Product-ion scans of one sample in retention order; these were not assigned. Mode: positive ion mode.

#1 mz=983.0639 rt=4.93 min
#质荷比, 相对强度
201.1350, 118
217.0776, 154
287.0993, 137
353.0180, 129
445.1479, 133
457.2597, 123
475.1472, 141
494.2717, 172
513.3462, 112
514.3138, 108
515.3328, 149
529.3272, 133
547.1252, 177
569.5175, 162
577.2325, 104
583.6375, 120
605.2785, 125
628.8867, 129
640.0282, 129
650.1465, 185
660.5146, 174
663.1879, 149
683.3605, 106
698.9388, 166
707.5443, 123
711.1923, 139
721.1680, 125
737.2172, 143
765.9999, 102
767.6829, 100
777.5669, 125
799.6318, 122
835.3066, 120
863.0819, 104
922.0076, 999
923.0186, 129

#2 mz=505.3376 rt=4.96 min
#质荷比, 相对强度
207.0473, 128
213.1449, 128
233.1535, 121
258.9160, 100
265.2155, 125
273.0005, 71
273.1509, 121
282.9603, 109
292.9288, 105
296.8299, 91
303.0486, 157
320.0800, 109
321.2196, 91
330.0416, 89
335.2666, 87
339.2253, 105
345.2024, 141
351.2679, 130
355.1099, 132
356.0924, 143
357.0814, 107
364.9162, 164
365.2223, 128
370.1420, 123
380.1110, 100
407.0542, 95
414.2801, 111
443.0795, 120
448.3091, 91
469.2613, 128
473.2850, 93
475.0122, 166
484.3333, 141
487.2642, 123
497.2513, 128
505.3370, 999

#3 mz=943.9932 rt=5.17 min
#质荷比, 相对强度
394.9530, 165
396.9230, 131
401.0933, 131
417.1753, 251
425.1721, 152
452.8774, 112
464.1339, 129
497.8614, 155
502.1216, 152
528.3082, 140
549.0697, 116
589.5028, 168
667.2295, 135
675.2042, 123
678.6187, 133
690.7580, 181
693.7165, 161
721.0960, 148
724.6270, 174
729.7275, 131
739.0223, 181
740.7881, 166
743.2892, 116
744.5764, 118
763.4008, 101
764.2850, 150
785.0571, 150
821.3322, 120
826.4828, 129
839.9380, 99
849.9245, 129
864.3237, 118
897.1050, 107
909.4455, 95
924.9460, 137
943.9960, 999

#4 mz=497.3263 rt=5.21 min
#质荷比, 相对强度
198.1102, 98
207.1791, 118
210.8818, 210
219.1435, 188
221.1004, 128
228.1384, 196
247.1314, 96
256.8782, 177
270.8657, 216
270.9209, 169
277.1125, 177
285.1067, 153
292.1608, 181
307.1884, 161
319.2429, 106
322.9770, 126
327.0619, 212
327.1202, 147
328.9694, 135
331.0255, 110
350.8977, 84
353.0880, 155
353.9269, 120
357.1442, 133
361.1995, 139
400.9324, 118
419.2753, 92
434.2608, 133
435.2764, 190
459.1881, 82
462.1147, 114
471.0742, 116
477.1611, 104
477.2509, 80
477.8257, 118
497.3225, 999

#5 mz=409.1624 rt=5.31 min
#质荷比, 相对强度
189.1248, 199
207.0229, 119
230.1278, 92
238.1263, 125
257.2065, 125
285.2032, 130
301.1191, 130
304.9101, 165
318.0877, 87
349.1570, 188
350.0127, 130
357.2472, 80
378.1903, 139
392.1439, 100
392.1784, 172
409.1654, 999

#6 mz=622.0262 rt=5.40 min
#质荷比, 相对强度
184.0850, 68
206.9665, 81
218.2022, 85
243.1432, 72
261.1223, 71
283.1167, 109
290.2620, 103
297.1328, 84
300.1649, 79
345.2043, 74
371.9681, 67
378.9046, 77
386.0221, 78
390.2915, 60
391.9731, 72
393.9722, 90
413.9839, 104
416.2516, 78
419.1511, 100
436.6766, 77
442.8633, 78
452.2250, 76
455.9752, 61
457.9715, 132
468.1452, 88
475.0249, 78
476.0207, 142
478.0155, 112
492.5372, 61
540.0287, 337
541.0177, 81
549.3112, 86
558.0034, 72
585.3383, 72
596.5064, 84
622.0270, 999

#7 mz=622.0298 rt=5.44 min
#质荷比, 相对强度
207.0767, 138
211.1101, 46
232.9247, 82
254.0847, 88
267.0289, 105
295.1193, 72
311.2261, 79
337.2115, 55
355.9471, 122
377.8155, 109
385.0232, 86
395.0022, 115
397.1331, 72
415.9692, 108
436.0343, 68
455.9767, 71
462.9773, 93
475.9802, 65
481.2356, 107
485.3080, 77
489.1453, 57
502.2287, 98
510.2080, 79
525.1628, 70
535.1868, 89
539.0043, 134
540.0126, 73
548.3533, 74
560.3186, 66
565.3036, 48
567.4163, 104
571.0333, 68
579.0530, 47
583.2531, 87
585.2848, 66
622.0287, 999

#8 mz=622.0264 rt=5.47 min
#质荷比, 相对强度
205.0820, 72
209.1568, 127
213.1252, 106
274.1836, 64
279.1144, 111
282.2123, 99
290.9240, 67
308.2251, 105
313.0035, 77
317.9819, 89
337.2069, 78
349.1605, 87
351.0888, 59
364.8789, 129
374.7809, 143
382.0071, 72
382.2984, 75
382.9333, 102
403.2633, 74
418.2902, 86
420.0706, 136
426.3656, 90
438.2523, 71
454.9220, 69
455.9932, 78
469.0319, 106
476.0070, 106
486.1701, 77
487.8136, 72
500.9831, 78
501.3394, 80
530.6469, 142
537.2625, 72
540.0126, 194
558.0044, 69
622.0321, 999

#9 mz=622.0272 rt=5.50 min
#质荷比, 相对强度
263.0864, 185
284.9411, 112
288.2391, 109
317.1732, 96
328.8693, 61
336.0522, 134
353.0011, 67
359.1259, 71
371.9585, 85
375.9062, 101
382.0433, 58
384.2553, 92
387.0034, 109
394.9895, 111
396.2205, 101
423.8023, 95
447.9075, 77
448.9290, 159
455.9814, 77
475.0141, 57
475.9805, 121
477.2015, 105
477.9906, 57
479.2677, 87
486.9627, 71
488.9319, 89
511.3228, 92
514.2979, 144
517.2134, 74
518.9722, 105
530.3179, 83
540.0065, 242
573.2614, 86
588.2321, 80
606.3294, 105
622.0282, 999

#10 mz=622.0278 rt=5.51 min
#质荷比, 相对强度
224.9217, 116
235.1050, 75
269.1626, 51
285.2268, 134
322.1752, 104
322.9417, 63
337.1044, 108
337.1662, 68
351.9612, 130
361.2174, 111
362.9412, 91
372.7631, 54
405.0562, 66
442.1376, 144
452.7451, 72
462.9257, 62
473.0228, 48
477.9911, 116
481.3004, 64
485.2225, 84
489.0753, 57
498.1671, 85
499.3290, 79
530.8181, 82
539.0067, 89
540.6713, 41
542.9866, 73
544.7603, 55
584.2394, 72
585.2748, 62
590.1072, 116
604.0244, 72
622.0271, 999

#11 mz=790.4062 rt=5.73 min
#质荷比, 相对强度
176.0721, 140
195.0976, 149
203.1789, 112
237.0832, 112
245.1206, 108
265.1363, 117
331.1415, 262
387.1922, 999
409.1709, 487
410.0491, 213
420.0635, 91
435.8916, 113
448.8814, 95
457.1862, 123
486.1349, 162
498.1819, 117
509.0460, 110
515.0430, 171
555.2582, 115
564.9580, 86
567.0376, 157
591.0824, 93
614.9977, 98
622.8673, 120
626.1440, 98
640.7828, 90
666.0385, 96
672.3768, 90
680.1611, 88
690.1098, 95
702.4092, 105
755.4089, 91
770.0708, 98
772.4518, 137
775.0662, 144
787.3951, 120

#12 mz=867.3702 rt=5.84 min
#质荷比, 相对强度
437.1962, 38
453.1681, 999
454.1660, 237
455.1671, 151
456.1758, 51
470.1376, 31
734.8842, 33

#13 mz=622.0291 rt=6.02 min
#质荷比, 相对强度
247.9316, 105
248.8153, 175
279.1573, 94
305.0778, 48
320.1950, 48
322.9975, 99
326.0923, 107
337.1003, 202
338.1071, 228
339.1015, 120
356.2001, 112
390.9443, 70
390.9798, 74
391.0613, 118
391.8720, 75
413.0605, 105
427.3105, 147
430.7928, 184
445.8456, 103
446.2350, 112
452.0415, 70
458.2658, 79
460.0853, 140
493.0160, 107
501.0021, 99
526.1282, 132
530.3252, 120
539.9952, 121
542.8240, 97
543.1562, 97
549.9423, 121
562.2595, 517
581.9406, 175
587.3159, 99
589.0351, 101
622.0291, 999

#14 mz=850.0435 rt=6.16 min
#质荷比, 相对强度
270.9788, 178
299.2616, 208
324.1841, 141
339.2641, 185
355.1156, 134
375.9473, 201
409.2354, 145
443.2503, 120
478.2229, 197
488.2244, 164
510.6875, 113
523.5022, 132
526.5428, 162
526.7535, 130
549.2929, 115
562.7769, 153
565.1385, 145
566.4517, 187
607.0124, 120
613.2947, 145
638.7711, 170
655.3496, 130
682.2891, 174
688.3423, 208
695.8717, 153
717.9460, 139
719.0139, 157
736.0201, 141
776.2949, 145
779.0208, 115
781.2256, 235
795.1720, 204
807.9946, 999
809.0114, 319
814.0505, 113
830.1793, 141

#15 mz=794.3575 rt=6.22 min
#质荷比, 相对强度
282.9979, 89
320.9210, 67
352.2256, 87
353.2271, 87
370.8257, 89
384.3629, 89
388.1586, 92
407.1221, 107
427.0117, 89
427.2852, 155
454.3069, 80
472.2358, 72
474.2053, 97
476.1897, 119
491.0335, 111
513.0281, 71
515.1978, 84
534.1025, 89
594.9741, 79
596.3200, 67
599.0090, 78
609.1651, 116
622.4219, 72
674.3376, 136
676.2903, 79
680.9477, 112
682.6987, 97
700.9143, 142
734.3502, 249
735.3292, 277
736.3280, 67
758.1672, 84
773.0386, 84
775.1264, 88
779.3796, 105
794.3599, 999

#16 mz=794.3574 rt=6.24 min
#质荷比, 相对强度
200.1248, 143
224.1491, 97
255.1692, 124
260.0553, 105
278.2181, 89
327.1184, 87
337.0083, 135
352.2166, 126
353.2289, 146
356.1841, 81
387.1512, 93
408.9150, 89
455.8974, 71
460.1304, 112
475.0714, 126
504.2045, 81
505.5734, 135
555.2347, 71
564.4733, 77
643.2510, 87
649.9221, 97
674.3228, 121
675.3055, 253
676.9927, 77
706.5580, 72
733.7112, 78
734.3268, 523
734.4609, 140
735.3366, 193
736.3460, 86
737.4182, 71
738.1367, 72
738.3578, 104
746.7617, 76
751.0161, 86
794.3579, 999

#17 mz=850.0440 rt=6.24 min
#质荷比, 相对强度
249.0220, 116
256.9604, 162
260.1382, 143
299.2539, 267
356.1344, 97
437.1202, 97
477.2686, 110
492.6586, 131
520.0029, 85
561.7970, 143
594.7717, 124
595.3004, 168
608.9335, 95
609.0784, 116
618.1640, 116
633.0243, 93
636.1935, 143
644.2502, 120
653.3520, 110
655.0669, 120
675.9989, 97
682.9952, 108
709.9916, 102
713.3385, 153
725.2760, 81
727.0571, 151
732.0010, 93
750.3055, 133
785.1111, 141
795.0190, 153
795.2098, 112
808.0050, 999
808.9910, 228
811.0293, 216
816.0130, 149
831.3811, 149

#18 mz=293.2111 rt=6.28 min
#质荷比, 相对强度
197.8952, 89
216.9693, 204
230.1237, 129
251.1585, 145
255.0995, 235
275.1963, 66
289.1287, 118
293.2148, 999

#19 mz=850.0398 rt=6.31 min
#质荷比, 相对强度
244.0309, 76
299.2560, 110
371.2080, 190
373.2019, 168
395.2238, 170
401.1504, 56
421.7102, 108
437.2086, 102
502.8560, 138
512.2264, 160
521.1448, 145
523.4718, 99
545.7477, 102
552.5058, 194
565.0263, 112
592.1105, 99
594.6778, 181
625.1997, 125
638.0736, 78
647.0669, 82
661.3619, 127
665.0869, 89
670.6472, 177
681.0434, 157
705.0125, 65
713.7162, 127
766.0221, 86
773.3721, 78
790.9664, 123
804.9600, 69
808.0096, 999
808.0800, 170
808.9968, 71
811.0876, 127
817.2935, 65
827.0541, 63

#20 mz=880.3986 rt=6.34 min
#质荷比, 相对强度
204.9133, 149
225.0529, 93
229.1428, 116
232.2068, 84
233.0108, 91
267.1956, 78
326.8129, 118
344.2035, 91
438.9981, 93
461.2451, 98
514.6211, 112
517.2990, 89
537.2535, 80
542.3147, 77
583.2941, 87
596.2728, 116
638.6450, 95
640.2927, 127
677.2420, 95
678.9802, 125
686.1536, 99
703.7584, 105
718.3350, 85
723.4709, 122
725.1924, 80
735.1497, 121
753.3811, 93
770.7421, 166
770.9667, 117
771.8459, 82
806.2377, 107
820.3718, 303
820.9727, 84
821.3668, 158
849.4480, 95
880.3985, 999

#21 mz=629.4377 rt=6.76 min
#质荷比, 相对强度
177.2115, 174
207.0978, 141
253.2173, 105
282.2815, 83
286.1283, 157
317.2057, 999
320.6998, 157
321.2318, 144
323.1976, 85
329.2078, 104
333.1735, 144
335.2106, 141
337.1184, 111
339.2289, 102
349.1371, 123
351.1718, 101
360.8524, 115
365.1383, 141
369.1914, 102
408.1791, 115
413.3008, 125
415.0657, 87
419.2499, 140
430.2130, 115
434.9466, 136
449.0206, 97
449.1126, 87
461.1579, 101
482.3325, 115
492.8887, 126
509.2593, 106
513.3350, 99
516.2503, 118
584.0640, 99
627.3644, 133
627.3931, 105

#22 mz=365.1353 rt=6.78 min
#质荷比, 相对强度
206.1179, 165
238.9526, 125
244.1001, 77
282.8932, 87
284.2945, 125
295.0260, 141
306.8901, 123
307.0879, 96
313.2004, 110
326.9351, 111
332.8176, 47
349.2242, 116
365.1364, 999

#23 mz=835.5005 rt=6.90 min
#质荷比, 相对强度
226.8969, 67
227.2027, 46
247.0829, 49
288.9325, 49
304.8293, 53
337.2599, 63
345.1590, 56
365.1248, 52
377.1519, 49
387.1499, 54
411.1844, 52
417.1983, 43
421.1459, 52
477.3160, 51
485.2978, 52
485.8633, 66
508.6582, 79
514.2265, 65
557.2565, 53
557.9984, 80
561.3354, 50
564.1281, 53
640.2630, 46
644.1378, 52
656.4113, 76
657.4178, 66
657.4512, 76
658.4590, 57
693.3121, 62
709.3668, 52
724.1273, 52
736.9299, 52
739.9360, 72
742.0927, 46
742.8468, 52
835.5034, 999

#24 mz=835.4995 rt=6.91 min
#质荷比, 相对强度
227.1990, 78
228.2122, 108
271.1231, 63
303.1861, 82
339.1938, 59
380.1853, 71
417.7231, 69
420.6663, 68
489.0905, 75
525.3039, 53
535.1417, 45
545.0966, 77
580.3311, 64
597.3033, 84
604.6546, 62
606.2640, 47
612.9883, 46
637.1697, 54
657.4406, 64
657.7748, 53
660.1815, 57
681.3541, 67
716.3873, 62
717.1524, 49
748.1071, 54
765.5195, 67
798.6505, 61
801.4894, 51
802.2537, 55
807.9813, 54
815.4766, 69
820.3340, 68
822.3763, 54
832.6522, 46
832.8417, 46
835.5031, 999

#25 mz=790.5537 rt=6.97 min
#质荷比, 相对强度
184.0708, 97
227.1997, 999
228.2066, 257
228.2480, 67
239.1764, 70
245.1073, 89
251.1545, 102
256.9507, 87
271.2279, 104
312.1961, 70
334.2143, 98
371.2255, 105
383.6921, 151
395.2179, 62
406.1310, 66
409.2475, 69
413.2633, 59
432.7794, 84
434.1927, 58
473.0363, 61
492.3238, 75
493.0092, 73
506.3964, 104
521.3030, 97
536.2504, 108
546.4804, 97
577.0604, 97
604.4510, 77
632.7278, 64
695.4600, 61
717.1022, 60
738.0072, 76
746.4819, 61
754.9255, 86
767.2132, 66
774.7941, 68

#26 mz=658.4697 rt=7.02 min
#质荷比, 相对强度
206.1114, 118
221.1344, 132
227.2025, 999
233.0633, 68
250.2284, 101
256.2337, 188
267.1436, 112
325.0328, 180
345.2224, 95
345.2436, 95
346.2039, 143
371.1987, 60
380.2374, 350
381.2502, 145
387.2506, 100
431.1582, 75
450.2186, 148
465.2194, 57
495.1194, 115
502.9653, 65
573.6997, 81
576.9680, 77
602.9547, 92
612.3338, 114
624.4393, 91
644.3870, 66
656.3715, 57

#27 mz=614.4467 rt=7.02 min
#质荷比, 相对强度
227.1984, 905
228.2010, 418
279.1522, 129
288.1635, 204
301.1402, 999
301.1772, 170
302.1491, 118
303.0825, 79
303.1827, 173
307.0089, 132
308.1877, 135
317.2079, 142
332.1078, 46
335.1947, 154
337.1090, 142
337.2283, 139
353.2014, 96
359.2073, 168
373.1535, 166
375.1911, 161
380.2350, 123
395.0440, 98
399.3106, 113
415.1227, 62
446.9837, 94
448.2091, 123
475.2755, 118
519.2535, 161
532.3870, 86
539.5892, 120
570.3162, 153
595.9628, 115
597.4321, 84
599.3218, 72
612.3787, 96

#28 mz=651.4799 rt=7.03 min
#质荷比, 相对强度
195.0975, 47
221.1141, 97
235.1289, 47
319.2224, 127
320.2366, 38
337.1002, 36
337.2343, 999
338.2369, 134

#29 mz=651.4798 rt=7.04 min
#质荷比, 相对强度
195.0946, 48
221.1156, 69
231.1121, 32
235.1254, 60
319.2271, 109
320.2449, 32
337.2347, 999
338.2412, 191
339.2404, 39
353.1985, 91
371.2090, 82

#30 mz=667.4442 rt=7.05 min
#质荷比, 相对强度
181.0501, 97
191.0717, 55
195.0673, 71
211.0650, 194
213.0744, 55
217.0757, 136
225.0820, 89
229.0754, 472
236.0832, 62
237.0974, 55
243.0924, 157
247.0836, 999
248.1036, 60
252.0979, 57
261.0982, 225
285.1132, 85
317.1765, 74
335.1894, 273
341.1982, 87
351.2496, 166
353.1997, 723
353.2784, 53
354.1983, 143
359.2241, 53
369.0332, 77
371.2101, 731
372.2011, 62
375.2010, 71
380.2436, 63
418.4122, 53
458.1488, 68
477.2986, 57
489.0504, 63
556.0887, 60
636.3767, 64
665.4136, 79

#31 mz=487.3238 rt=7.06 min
#质荷比, 相对强度
211.0667, 63
213.1281, 108
215.1378, 51
219.1889, 104
227.1016, 123
227.1988, 97
235.1137, 79
257.9908, 98
259.0715, 37
304.2226, 40
326.2166, 40
336.0413, 76
338.9851, 102
351.2141, 78
355.1968, 84
367.9860, 50
371.2052, 51
372.2119, 71
487.3216, 999

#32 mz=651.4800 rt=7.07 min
#质荷比, 相对强度
207.0983, 999
207.1289, 48
208.1040, 145
208.2329, 32
268.0044, 39
319.2184, 100
335.1812, 32
336.1955, 71
337.1030, 75
337.2339, 890
338.2396, 128
341.2050, 72
353.2085, 119
354.2009, 55
365.1595, 40
371.2086, 64

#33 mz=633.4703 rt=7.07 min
#质荷比, 相对强度
207.0998, 90
262.2248, 30
317.2098, 100
319.2250, 999
320.2259, 258
321.1973, 62
321.2338, 36
337.1053, 57
337.2304, 64
371.2158, 30
631.4329, 49

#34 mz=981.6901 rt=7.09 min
#质荷比, 相对强度
211.0626, 112
229.0730, 479
245.0657, 55
247.0860, 816
248.0893, 92
251.0769, 57
259.0815, 92
263.0764, 46
286.9843, 44
318.1785, 42
329.2006, 82
335.1898, 400
336.1901, 105
342.3004, 42
343.1756, 42
353.1988, 999
354.1985, 215
355.1972, 47
356.1910, 55
357.1974, 57
370.2401, 38
370.9527, 46
371.2094, 832
372.2112, 208
374.2531, 46
378.1609, 44
389.2105, 69
393.1994, 40
395.1741, 45
489.2737, 39
507.2972, 52
529.2836, 58
530.2771, 46
632.4451, 39
789.4792, 40
977.6787, 39

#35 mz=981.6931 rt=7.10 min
#质荷比, 相对强度
227.0584, 151
229.0712, 279
247.0853, 614
247.9113, 123
248.0957, 120
325.2018, 133
327.1982, 139
335.1902, 473
336.1848, 188
337.1604, 197
353.2006, 917
354.2036, 136
367.2281, 144
371.2108, 999
372.2140, 305
476.1330, 149
518.1592, 157
522.2012, 136
526.1743, 164
529.0168, 167
529.2785, 539
541.2900, 124
552.0897, 183
575.3946, 151
589.1371, 116
653.4180, 123
654.3858, 151
667.3946, 120
685.4467, 121
691.4235, 157
713.3846, 120
777.1280, 146
824.8216, 126
841.4751, 116
854.1566, 120
947.5526, 149

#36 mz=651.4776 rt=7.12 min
#质荷比, 相对强度
207.1005, 663
247.0856, 135
255.2318, 109
258.8835, 176
270.0686, 115
271.0234, 205
276.0063, 98
280.0573, 84
283.1057, 96
289.0881, 120
295.2155, 131
301.2155, 129
303.2505, 158
319.2263, 241
320.2252, 110
335.1987, 112
336.1967, 137
337.2316, 444
338.2321, 126
341.2014, 145
351.2535, 109
353.1988, 567
354.2025, 337
355.2069, 181
355.2485, 117
366.8867, 93
371.2128, 999
385.0515, 84
465.3306, 115
481.1750, 102
493.3350, 110
497.1730, 101
529.2570, 95
543.1894, 410
599.2556, 328
648.2447, 113

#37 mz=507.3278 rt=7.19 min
#质荷比, 相对强度
183.0966, 50
232.1080, 23
262.1806, 36
268.1778, 30
286.1091, 20
300.8726, 30
319.2187, 51
329.0594, 29
337.2384, 23
345.1323, 20
381.2016, 38
387.2574, 27
393.3000, 39
395.1459, 26
421.2185, 25
427.1322, 25
446.9189, 21
456.6655, 15
505.3102, 29
507.3299, 999

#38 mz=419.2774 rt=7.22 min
#质荷比, 相对强度
199.0924, 83
212.1223, 49
241.1915, 101
242.9736, 56
263.0213, 51
284.9871, 42
297.1222, 93
318.2961, 60
344.9470, 42
355.1873, 31
361.2135, 58
366.1604, 73
393.1893, 48
394.1928, 52
396.1913, 55
400.9886, 73
403.2965, 43
405.2810, 90
413.0718, 57
419.2745, 999

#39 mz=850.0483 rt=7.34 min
#质荷比, 相对强度
217.1033, 171
268.8588, 126
277.1080, 140
283.1735, 179
387.1761, 109
405.2104, 239
429.1662, 128
446.8863, 122
460.2522, 220
475.3386, 148
539.2672, 173
549.1396, 130
550.6438, 101
555.0173, 113
573.2786, 190
582.3049, 95
603.5353, 89
604.2423, 95
625.7786, 99
629.2649, 132
632.3730, 146
639.9506, 87
678.4224, 142
697.0250, 132
706.8692, 97
712.9496, 152
733.3126, 214
733.3940, 142
763.3004, 105
764.9609, 146
791.5345, 109
793.4059, 311
794.3793, 89
805.4500, 122
807.9962, 999
813.3626, 146

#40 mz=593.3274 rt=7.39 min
#质荷比, 相对强度
175.0470, 76
183.1192, 77
185.0787, 93
239.1265, 51
240.8428, 91
264.9927, 59
276.1209, 80
295.9311, 75
297.0891, 65
301.0434, 43
301.2098, 71
318.9931, 35
319.2474, 81
341.0661, 43
347.2285, 46
357.9085, 25
365.1408, 70
368.2624, 46
369.1550, 39
396.3813, 72
397.2094, 36
408.0255, 51
443.0208, 36
465.1403, 63
480.2081, 39
488.3080, 49
515.1485, 76
530.1935, 74
593.3271, 999

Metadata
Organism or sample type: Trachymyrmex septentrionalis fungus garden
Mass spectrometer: maXis
Study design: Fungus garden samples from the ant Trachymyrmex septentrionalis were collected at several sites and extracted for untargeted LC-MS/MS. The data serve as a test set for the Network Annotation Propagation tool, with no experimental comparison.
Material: fungus garden
Method: C18 reversed phase, ESI, maXis Q-TOF
Extract: dichloromethane/methanol
Project: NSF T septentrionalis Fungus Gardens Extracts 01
